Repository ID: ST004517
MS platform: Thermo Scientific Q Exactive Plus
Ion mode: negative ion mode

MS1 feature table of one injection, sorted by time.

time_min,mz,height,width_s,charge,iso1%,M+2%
18.08,89.9257,1.2e5,7,-,-,-
18.08,148.9390,1.1e5,5,-,-,-
18.10,126.8810,4.7e5,7,-,-,-
18.10,170.8709,4.0e5,6,-,-,-
18.10,128.8781,2.7e5,5,-,-,-
18.10,172.8679,2.7e5,5,-,-,-
18.10,390.8702,2.5e5,7,1,26,-
18.10,170.8333,1.2e5,5,-,-,-
18.10,338.8590,9.0e4,18,-,-,-
18.10,179.9028,7.9e4,6,-,-,-
18.11,209.8339,9.2e5,3,-,-,-
18.11,125.8731,7.9e5,5,-,-,-
18.11,217.8656,6.2e5,7,-,-,-
18.11,127.8702,4.4e5,5,-,-,-
18.11,92.9280,3.8e5,3,-,-,-
18.11,158.8467,3.0e5,3,-,-,-
18.11,136.8945,2.8e5,3,-,-,-
18.11,180.8997,2.6e5,9,-,-,-
18.11,163.8469,2.4e5,3,-,-,-
18.11,221.9029,2.3e5,3,-,-,-
18.11,161.8424,1.9e5,2,-,-,-
18.11,203.8444,1.7e5,3,-,-,-
18.11,153.8686,1.6e5,3,-,-,-
18.11,182.9001,1.4e5,4,-,-,-
18.11,136.9098,1.3e5,8,-,-,-
18.11,211.8309,1.1e5,3,-,-,-
18.11,169.8339,1.0e5,3,-,-,-
18.11,167.8368,8.9e4,3,-,-,-
18.11,223.9004,8.1e4,2,-,-,-
18.12,244.8506,5.1e5,3,-,-,-
18.12,246.8477,4.7e5,3,-,-,-
18.12,255.8223,2.7e5,3,-,-,-
18.12,257.8193,2.5e5,3,-,-,-
18.12,161.8498,2.4e5,3,-,-,-
18.12,166.8330,9.8e4,3,-,-,-
18.12,219.8626,9.3e4,8,-,-,-
18.14,254.8796,2.5e5,9,-,-,-
18.14,165.8916,1.2e5,7,-,-,-
18.14,167.8890,9.5e4,7,-,-,-
18.15,187.8611,4.3e5,6,-,-,-
18.15,189.8581,2.6e5,5,-,-,-
18.15,256.8767,1.5e5,8,-,-,-
18.15,141.8680,7.8e4,6,-,-,-
18.17,146.9660,9.0e5,10,-,-,-
18.17,102.9488,1.3e5,24,-,-,-
18.17,197.8899,1.1e5,13,-,-,-
18.18,101.9809,3.0e5,13,-,-,-
18.18,197.9633,1.4e5,8,-,-,-
18.18,168.9867,1.5e5,17,-,-,-
18.20,146.9387,6.4e5,14,1,2,-
18.21,118.9268,9.8e4,30,-,-,-
18.21,183.9344,8.8e4,22,-,-,-
18.22,117.9287,4.1e5,25,-,-,-
18.22,114.9340,1.8e5,24,-,-,-
18.22,264.9083,1.0e5,15,-,-,-
18.23,206.9728,3.1e5,19,1,5,-
18.23,212.9372,1.6e5,15,-,-,-
18.24,217.9887,8.2e4,19,-,-,-
18.24,188.9332,7.7e4,23,-,-,-
18.25,185.9498,8.7e4,16,-,-,-
18.33,96.9601,2.9e5,70,-,-,-
18.37,89.0244,6.8e5,17,-,-,-
18.42,89.0244,7.1e5,4,-,-,-
18.44,146.9660,9.4e5,56,-,-,-
18.50,89.0244,7.4e5,4,-,-,-
18.73,89.0244,8.2e5,16,-,-,-
18.90,96.9696,2.1e5,55,-,-,-
18.99,116.9285,7.5e5,9,-,-,-
19.04,89.0245,8.0e5,2,-,-,-
19.11,117.0193,1.1e5,110,-,-,-
19.25,89.0244,8.3e5,10,-,-,-
19.27,96.9695,2.2e5,26,-,-,-
19.39,89.0244,8.1e5,2,-,-,-
19.42,89.0244,8.3e5,6,-,-,-
19.48,116.9285,5.3e5,9,-,-,-
19.50,89.0244,8.3e5,4,-,-,-
19.67,96.9695,2.2e5,10,-,-,-
19.73,89.0244,8.5e5,7,-,-,-
19.82,96.9695,2.0e5,2,-,-,-
19.92,89.0244,8.3e5,5,-,-,-
